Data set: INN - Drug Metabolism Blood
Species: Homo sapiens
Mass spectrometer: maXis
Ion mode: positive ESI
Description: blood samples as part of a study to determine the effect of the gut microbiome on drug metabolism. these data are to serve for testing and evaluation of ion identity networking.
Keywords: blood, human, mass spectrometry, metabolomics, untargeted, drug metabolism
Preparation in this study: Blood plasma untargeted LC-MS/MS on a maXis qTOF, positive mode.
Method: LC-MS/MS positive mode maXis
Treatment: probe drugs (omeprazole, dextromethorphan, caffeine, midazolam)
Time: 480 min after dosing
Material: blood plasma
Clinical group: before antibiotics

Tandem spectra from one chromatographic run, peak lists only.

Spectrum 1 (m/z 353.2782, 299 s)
353.280 | 21
349.314 | 19
343.260 | 9
337.202 | 7
332.299 | 19
331.299 | 100
331.171 | 8
330.882 | 8
314.295 | 8
313.295 | 29
168.179 | 10
151.103 | 7
149.097 | 14
147.085 | 16
135.080 | 8
129.058 | 8
121.066 | 7
117.074 | 27
95.016 | 10
93.041 | 8
77.004 | 22
75.032 | 8

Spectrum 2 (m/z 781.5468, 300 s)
781.551 | 5
185.073 | 5
184.072 | 100

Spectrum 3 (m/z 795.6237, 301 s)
793.601 | 10
793.193 | 6
792.568 | 8
789.340 | 7
772.933 | 5
758.944 | 9
725.954 | 5
685.374 | 5
642.440 | 7
619.364 | 6
589.301 | 8
535.396 | 6
530.816 | 5
515.301 | 6
507.225 | 6
493.256 | 6
453.196 | 6
410.871 | 5
374.314 | 5
345.238 | 6
184.072 | 100
86.097 | 6

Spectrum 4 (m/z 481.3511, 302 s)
481.355 | 100
479.336 | 8
464.401 | 8
461.975 | 11
447.340 | 8
445.372 | 8
445.340 | 7
441.332 | 10
427.298 | 8
393.314 | 9
391.453 | 11
370.156 | 8
339.246 | 16
304.791 | 9
299.240 | 7
283.173 | 9
281.236 | 8
273.184 | 8
267.027 | 9
263.152 | 12
257.187 | 7
228.232 | 10

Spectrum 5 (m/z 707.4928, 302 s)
707.490 | 100
705.580 | 21
704.566 | 8
703.567 | 11
699.953 | 7
688.922 | 9
650.269 | 8
646.487 | 8
644.006 | 10
563.506 | 10
532.708 | 8
483.064 | 9
469.067 | 10
412.231 | 9
391.821 | 10
346.797 | 8
340.214 | 9
332.759 | 8
253.146 | 15
252.034 | 11
184.077 | 17
183.138 | 8

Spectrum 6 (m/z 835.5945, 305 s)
835.606 | 33
780.536 | 5
185.074 | 5
184.071 | 100

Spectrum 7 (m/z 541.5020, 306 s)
541.499 | 100
539.438 | 6
524.487 | 6
523.500 | 5
509.350 | 8
508.149 | 5
487.236 | 6
465.288 | 6
430.247 | 5
423.283 | 8
415.286 | 6
386.250 | 6
383.303 | 6
273.165 | 6
271.204 | 7
249.217 | 5
221.113 | 6
215.110 | 5
212.208 | 6
153.996 | 6
151.110 | 6
113.099 | 9

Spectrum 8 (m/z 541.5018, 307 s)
541.502 | 100
539.524 | 9
539.396 | 16
505.220 | 8
502.394 | 9
493.110 | 11
489.704 | 11
448.092 | 10
319.151 | 7
314.037 | 9
311.283 | 10
289.218 | 8
288.835 | 11
287.178 | 13
285.304 | 8
279.978 | 7
276.840 | 8
259.124 | 10
194.127 | 10
185.094 | 7
135.004 | 11
80.948 | 11

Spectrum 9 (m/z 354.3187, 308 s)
354.314 | 60
350.312 | 12
349.315 | 26
339.354 | 13
337.084 | 13
336.198 | 12
332.307 | 60
331.302 | 100
313.290 | 30
313.218 | 12
310.863 | 12
296.877 | 14
295.286 | 11
252.204 | 16
225.246 | 12
184.072 | 11
147.080 | 13
143.087 | 13
129.071 | 24
121.068 | 13
111.104 | 13
107.054 | 26

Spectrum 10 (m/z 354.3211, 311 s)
352.258 | 11
349.304 | 11
339.343 | 16
338.343 | 10
332.310 | 18
331.300 | 100
330.185 | 10
315.309 | 8
313.294 | 28
303.276 | 10
303.184 | 9
239.235 | 11
226.208 | 7
225.206 | 12
193.164 | 13
159.117 | 8
115.058 | 10
113.074 | 8
106.040 | 10
101.042 | 14
95.074 | 8
85.103 | 10

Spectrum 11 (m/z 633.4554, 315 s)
633.456 | 100
631.742 | 3
631.524 | 3
631.456 | 8
630.432 | 4
616.461 | 3
581.456 | 4
575.350 | 4
565.274 | 3
504.362 | 3
503.400 | 4
459.398 | 3
455.898 | 4
405.977 | 3
403.323 | 3
323.082 | 4
309.179 | 4
307.259 | 3
294.136 | 3
255.029 | 3
182.894 | 3
175.954 | 3

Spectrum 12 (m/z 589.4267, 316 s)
589.427 | 100
587.548 | 88
587.472 | 5
587.358 | 5
552.370 | 5
511.081 | 4
482.089 | 4
478.329 | 5
403.742 | 4
361.236 | 4
345.230 | 7
309.202 | 4
293.201 | 6
276.851 | 4
222.137 | 4

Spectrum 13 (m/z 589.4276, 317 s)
589.427 | 100
587.547 | 99
587.418 | 5
573.448 | 5
337.236 | 5

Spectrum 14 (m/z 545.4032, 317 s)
545.402 | 100
543.419 | 10
542.536 | 5
542.499 | 3
511.325 | 4
474.199 | 3
473.073 | 3
457.311 | 4
433.222 | 4
414.130 | 3
370.965 | 3
342.859 | 3
309.275 | 3
295.222 | 3
293.200 | 4
246.231 | 3
215.151 | 4
191.108 | 3
175.150 | 4
172.990 | 5
169.118 | 4
124.085 | 4

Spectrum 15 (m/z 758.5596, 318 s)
185.075 | 8
184.072 | 100

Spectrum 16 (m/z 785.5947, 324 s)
785.590 | 23
185.074 | 5
184.072 | 100

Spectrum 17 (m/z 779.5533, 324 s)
779.558 | 9
721.485 | 6
597.477 | 5
184.072 | 100

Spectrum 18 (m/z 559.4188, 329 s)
559.420 | 52
340.253 | 5
339.250 | 100
247.162 | 9

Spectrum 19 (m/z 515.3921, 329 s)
515.392 | 100
513.507 | 7
513.351 | 8
512.510 | 14
512.373 | 2
481.332 | 2
479.388 | 3
449.392 | 2
431.397 | 2
394.780 | 2
377.296 | 2
330.247 | 2
289.224 | 2
283.256 | 2
274.229 | 3
264.240 | 2
259.258 | 2
257.242 | 2
256.264 | 4
239.234 | 8
235.128 | 4
221.988 | 2

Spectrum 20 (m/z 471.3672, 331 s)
471.365 | 100
469.275 | 5
468.470 | 6
433.374 | 11
416.358 | 6
415.347 | 7
392.351 | 5
387.372 | 5
377.174 | 5
363.176 | 20
291.263 | 6
281.221 | 5
265.261 | 6
263.239 | 5
237.224 | 6
182.100 | 4
171.138 | 5
155.107 | 6
137.009 | 8
132.985 | 5
125.057 | 5
114.068 | 5

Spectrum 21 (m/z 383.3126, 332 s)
383.313 | 100
381.303 | 19
381.198 | 3
339.341 | 3
338.340 | 14
321.308 | 3
309.161 | 4
308.147 | 4
287.956 | 4
282.284 | 5
251.079 | 3
205.198 | 2
136.964 | 4
133.972 | 4
128.084 | 5
95.069 | 4

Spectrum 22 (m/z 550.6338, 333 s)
550.626 | 100
548.461 | 6
547.271 | 6
533.475 | 8
519.343 | 6
515.452 | 6
512.430 | 8
510.212 | 7
391.362 | 6
390.809 | 7
381.300 | 10
332.275 | 9
325.208 | 7
321.271 | 7
277.905 | 7
255.171 | 12
237.160 | 9
233.121 | 11
230.982 | 8
210.101 | 6
171.101 | 8
163.150 | 7

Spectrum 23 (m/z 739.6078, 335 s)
382.300 | 21
381.298 | 96
184.071 | 100

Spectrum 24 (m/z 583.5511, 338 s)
583.558 | 100
575.922 | 29
575.584 | 37
566.537 | 29
565.556 | 41
563.450 | 45
548.335 | 33
543.340 | 44
529.370 | 31
495.259 | 32
466.219 | 31
461.434 | 27
395.129 | 29
366.191 | 27
353.280 | 45
323.269 | 35
314.302 | 33
311.293 | 29
296.317 | 27
238.108 | 39
137.056 | 42
123.119 | 28

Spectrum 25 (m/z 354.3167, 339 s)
349.304 | 17
332.306 | 38
332.246 | 19
331.304 | 100
314.293 | 12
313.292 | 13
295.284 | 17
264.266 | 10
259.241 | 10
253.279 | 10
249.180 | 10
156.133 | 10
141.161 | 10
141.107 | 16
123.038 | 10
113.077 | 19
103.055 | 10
101.059 | 13
99.063 | 17
97.101 | 18
90.040 | 10
77.006 | 34

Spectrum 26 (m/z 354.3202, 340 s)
354.317 | 69
349.315 | 17
339.253 | 6
332.302 | 30
331.302 | 100
314.299 | 14
313.286 | 25
295.278 | 13
251.274 | 6
167.182 | 6
157.101 | 5
147.084 | 12
145.102 | 6
131.087 | 35
129.071 | 12
117.072 | 23
114.078 | 6
99.063 | 8
95.017 | 11
93.036 | 6
89.045 | 7
77.004 | 11

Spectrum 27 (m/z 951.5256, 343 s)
951.534 | 23
841.540 | 9
833.596 | 38
832.643 | 12
832.582 | 45
807.573 | 12
781.565 | 26
780.550 | 23
753.590 | 11
723.472 | 10
627.544 | 9
597.488 | 15
590.953 | 9
526.330 | 13
459.735 | 9
380.866 | 9
327.009 | 9
326.006 | 21
325.003 | 100
305.980 | 18
281.009 | 17
277.000 | 11

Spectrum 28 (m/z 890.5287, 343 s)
890.542 | 56
888.435 | 8
835.581 | 11
834.588 | 11
834.526 | 10
833.589 | 28
832.587 | 100
774.521 | 20
773.518 | 51
721.385 | 13
650.514 | 8
649.507 | 11
590.180 | 9
572.239 | 9
570.517 | 9
503.496 | 8
503.316 | 9
463.308 | 8
356.230 | 9
336.922 | 8
284.991 | 9
146.979 | 13

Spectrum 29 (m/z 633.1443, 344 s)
633.152 | 100
631.469 | 5
595.372 | 4
584.321 | 3
472.697 | 3
467.309 | 4
405.832 | 4
402.995 | 3
373.097 | 10
372.137 | 3
372.094 | 3
360.025 | 3
357.078 | 8
356.065 | 3
351.159 | 3
348.948 | 3
343.074 | 3
268.002 | 4
231.911 | 4
193.082 | 3
175.144 | 3
140.002 | 4

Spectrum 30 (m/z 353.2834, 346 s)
353.279 | 100
351.281 | 3
349.312 | 6
332.297 | 3
331.314 | 8
331.298 | 8
313.300 | 15
295.303 | 4
288.234 | 4
268.972 | 3
261.188 | 4
193.075 | 3
173.004 | 3
167.179 | 4
163.117 | 4
147.080 | 7
113.076 | 4
111.081 | 3
107.052 | 3
99.059 | 5
95.015 | 3
77.007 | 3

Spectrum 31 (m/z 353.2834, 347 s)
351.256 | 26
343.126 | 43
335.297 | 33
332.322 | 33
331.297 | 100
313.278 | 47
295.184 | 33
216.112 | 45
159.206 | 28
150.110 | 28
137.130 | 63
133.006 | 38
131.086 | 38
127.092 | 49
123.111 | 25
115.054 | 47
113.081 | 28
101.040 | 54
91.055 | 54
77.043 | 29
77.005 | 30

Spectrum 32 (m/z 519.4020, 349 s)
519.401 | 57
517.371 | 7
304.228 | 8
303.223 | 8
282.292 | 4
240.161 | 7
239.159 | 100
239.119 | 4

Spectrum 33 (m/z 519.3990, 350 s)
519.403 | 100
517.376 | 9
453.982 | 4
442.406 | 4
435.196 | 3
385.302 | 3
321.247 | 5
303.229 | 13
265.143 | 3
241.167 | 3
240.165 | 9
239.161 | 69
237.140 | 4
190.901 | 3
167.032 | 4
155.104 | 3
83.008 | 3

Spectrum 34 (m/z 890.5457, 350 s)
890.540 | 37
888.473 | 12
887.522 | 10
876.130 | 10
834.620 | 12
833.585 | 62
833.036 | 10
832.587 | 100
832.504 | 10
774.556 | 10
774.495 | 14
773.524 | 53
767.714 | 11
650.549 | 11
649.514 | 21
627.531 | 12
617.478 | 10
590.316 | 9
558.382 | 10
321.829 | 12
262.047 | 21
133.086 | 13

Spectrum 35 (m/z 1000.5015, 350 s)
997.779 | 6
933.516 | 6
932.502 | 7
881.113 | 6
861.451 | 10
837.988 | 6
834.605 | 20
833.657 | 8
833.577 | 16
832.583 | 100
822.684 | 8
812.540 | 6
774.510 | 13
773.508 | 12
674.404 | 6
649.509 | 11
642.488 | 8
628.522 | 7
462.084 | 6
401.115 | 8
191.108 | 7
186.074 | 6

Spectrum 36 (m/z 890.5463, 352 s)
890.557 | 65
874.300 | 8
834.585 | 26
833.585 | 28
832.583 | 100
832.329 | 8
774.507 | 10
751.522 | 8
699.886 | 8
665.181 | 9
657.333 | 9
655.225 | 9
650.522 | 10
649.513 | 17
627.525 | 10
617.413 | 12
524.970 | 8
509.271 | 10
447.281 | 12
285.995 | 11
175.151 | 9
146.982 | 9

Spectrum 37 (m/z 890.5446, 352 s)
890.538 | 100
856.541 | 9
835.600 | 11
834.583 | 19
833.586 | 50
832.589 | 69
832.495 | 19
774.522 | 32
773.647 | 8
773.562 | 28
773.510 | 24
691.542 | 10
650.513 | 22
649.508 | 27
620.315 | 10
603.536 | 9
428.961 | 9
369.339 | 9
305.978 | 9
276.005 | 10
205.967 | 8
146.981 | 9

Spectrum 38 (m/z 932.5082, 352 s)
932.511 | 100
930.507 | 11
930.208 | 9
929.792 | 6
929.231 | 10
921.329 | 7
893.529 | 9
835.586 | 8
794.581 | 7
656.930 | 8
636.366 | 8
630.290 | 14
573.291 | 7
561.145 | 9
537.192 | 6
532.188 | 7
505.191 | 7
363.288 | 6
325.206 | 7
305.978 | 62
286.994 | 9
82.943 | 7

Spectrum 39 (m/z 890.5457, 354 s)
887.519 | 12
849.304 | 8
840.560 | 7
839.495 | 7
834.594 | 13
833.583 | 28
832.584 | 100
830.910 | 6
774.521 | 15
774.390 | 6
773.508 | 24
744.851 | 6
650.525 | 12
649.513 | 42
458.981 | 6
442.745 | 8
417.795 | 7
321.237 | 8
307.175 | 7
205.129 | 7
184.067 | 8
146.982 | 7

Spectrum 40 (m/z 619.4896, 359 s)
619.489 | 100
617.477 | 18
616.465 | 6
558.008 | 18
541.015 | 6
540.002 | 44
477.986 | 22
457.978 | 6
413.991 | 7
393.969 | 8
382.930 | 6
353.969 | 5
351.958 | 5
340.246 | 10
339.246 | 20
337.236 | 11
333.949 | 7
331.947 | 9
289.944 | 7
269.935 | 11
229.988 | 5
206.966 | 6

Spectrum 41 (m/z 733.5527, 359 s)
731.603 | 22
185.074 | 6
184.072 | 100

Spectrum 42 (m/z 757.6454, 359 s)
185.076 | 7
184.072 | 100

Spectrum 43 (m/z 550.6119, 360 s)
548.499 | 44
548.330 | 58
547.288 | 45
543.993 | 81
534.713 | 48
512.301 | 60
511.293 | 56
511.249 | 55
491.389 | 45
491.280 | 52
478.714 | 50
340.069 | 100
303.817 | 53
298.343 | 52
282.281 | 63
278.218 | 50
261.808 | 55
255.227 | 60
181.081 | 53
166.091 | 55
136.084 | 61
135.099 | 61

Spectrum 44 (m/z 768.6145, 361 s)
185.075 | 4
184.072 | 100

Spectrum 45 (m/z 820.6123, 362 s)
820.622 | 22
818.606 | 18
817.587 | 5
816.590 | 5
810.616 | 4
757.514 | 6
185.078 | 7
184.071 | 100

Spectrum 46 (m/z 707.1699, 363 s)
707.169 | 100
705.464 | 3
705.431 | 3
704.537 | 3
703.481 | 3
619.181 | 4
430.084 | 4
373.098 | 4
372.099 | 4
371.103 | 6
361.025 | 3
358.080 | 3
357.067 | 8
355.072 | 3
323.014 | 3
301.055 | 5
300.062 | 3
299.065 | 7
226.944 | 3
224.057 | 4
184.079 | 3
169.054 | 3

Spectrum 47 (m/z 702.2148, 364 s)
447.129 | 21
446.119 | 18
445.114 | 73
430.089 | 29
429.088 | 65
373.100 | 32
372.101 | 52
371.099 | 100
360.028 | 25
359.027 | 20
356.073 | 27
355.073 | 96
341.017 | 17
301.051 | 16
299.070 | 28
297.080 | 18
285.005 | 17
281.047 | 16
266.995 | 45
225.043 | 18
223.063 | 79
167.052 | 17

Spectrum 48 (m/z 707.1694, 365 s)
707.170 | 100
704.555 | 2
449.785 | 2
448.118 | 2
447.115 | 5
445.116 | 2
432.079 | 3
431.081 | 2
429.095 | 2
374.092 | 4
373.090 | 2
372.099 | 3
371.100 | 3
360.018 | 2
359.033 | 2
357.065 | 6
356.072 | 4
355.061 | 3
300.057 | 4
299.060 | 2
207.031 | 2
185.075 | 2

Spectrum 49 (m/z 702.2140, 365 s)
699.462 | 13
524.519 | 11
446.124 | 13
445.117 | 24
430.081 | 16
429.088 | 24
373.094 | 32
372.109 | 30
371.097 | 100
359.024 | 24
356.077 | 22
355.070 | 84
341.019 | 19
300.067 | 15
299.060 | 54
297.079 | 19
282.047 | 17
281.050 | 16
225.039 | 20
224.065 | 13
223.067 | 23
149.044 | 15

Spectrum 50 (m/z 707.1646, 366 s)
707.173 | 100
705.381 | 7
704.557 | 8
691.575 | 5
676.557 | 5
646.451 | 6
543.161 | 6
536.620 | 7
456.757 | 5
431.077 | 8
379.199 | 5
361.044 | 6
358.070 | 6
356.079 | 5
355.058 | 8
346.974 | 8
301.049 | 11
281.051 | 8
239.078 | 6
223.009 | 6
186.076 | 6
184.067 | 13

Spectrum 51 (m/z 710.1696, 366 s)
710.180 | 13
708.540 | 6
708.171 | 44
707.174 | 100
685.301 | 6
592.403 | 5
581.297 | 6
487.757 | 7
434.367 | 5
421.740 | 5
398.084 | 5
375.090 | 6
367.327 | 10
365.013 | 9
360.151 | 7
354.967 | 6
353.798 | 6
304.960 | 6
296.980 | 8
236.120 | 10
184.075 | 5
157.100 | 8

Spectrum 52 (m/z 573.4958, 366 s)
573.498 | 100
571.431 | 4
557.229 | 4
524.454 | 3
503.134 | 6
493.960 | 4
472.985 | 3
462.713 | 4
444.304 | 4
389.075 | 5
368.231 | 4
359.219 | 8
353.262 | 5
346.002 | 6
342.709 | 4
342.101 | 5
268.307 | 8
267.827 | 5
261.182 | 4
187.897 | 5
115.113 | 3

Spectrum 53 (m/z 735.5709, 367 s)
733.616 | 10
733.536 | 4
732.620 | 11
523.951 | 4
185.077 | 18
184.072 | 100

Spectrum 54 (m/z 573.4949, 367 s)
573.494 | 100
571.462 | 5
571.394 | 4
571.035 | 3
557.443 | 4
557.283 | 4
531.340 | 4
529.472 | 4
523.451 | 4
518.053 | 4
512.471 | 5
510.285 | 3
461.269 | 5
410.787 | 4
385.154 | 3
354.856 | 3
240.986 | 4
222.050 | 5
202.003 | 4
195.098 | 4
113.114 | 5
80.946 | 6

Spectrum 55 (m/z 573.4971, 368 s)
573.500 | 100
570.386 | 6
559.476 | 6
531.190 | 4
528.771 | 7
516.407 | 5
509.989 | 8
497.208 | 4
480.925 | 6
403.267 | 7
374.244 | 7
372.903 | 4
353.257 | 4
321.242 | 5
315.185 | 4
295.138 | 6
258.828 | 6
253.075 | 8
220.973 | 4
140.063 | 7
131.866 | 6
82.945 | 6

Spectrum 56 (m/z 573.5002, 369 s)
573.493 | 100
571.455 | 8
571.397 | 8
571.113 | 6
570.328 | 5
559.126 | 6
529.790 | 5
519.283 | 10
513.352 | 7
492.911 | 6
431.303 | 7
403.174 | 9
398.663 | 5
395.958 | 7
385.180 | 6
361.328 | 6
292.906 | 7
284.014 | 12
261.067 | 5
249.165 | 7
221.116 | 6
135.116 | 10

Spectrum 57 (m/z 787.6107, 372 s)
787.610 | 5
785.583 | 13
784.591 | 17
783.578 | 8
185.074 | 8
184.072 | 100

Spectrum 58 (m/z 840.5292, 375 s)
838.624 | 8
837.708 | 6
837.620 | 26
836.615 | 29
783.571 | 4
782.569 | 16
507.415 | 5
184.072 | 100

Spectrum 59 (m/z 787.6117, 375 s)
787.617 | 9
785.588 | 20
784.591 | 17
783.570 | 10
724.503 | 6
184.072 | 100

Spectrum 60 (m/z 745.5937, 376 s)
745.594 | 23
743.582 | 29
742.588 | 27
709.390 | 6
664.327 | 4
637.515 | 4
619.524 | 4
607.551 | 8
606.542 | 20
605.550 | 33
603.557 | 4
545.975 | 4
531.210 | 4
502.329 | 4
388.969 | 6
310.300 | 5
185.075 | 6
184.071 | 100
128.911 | 5
124.995 | 5
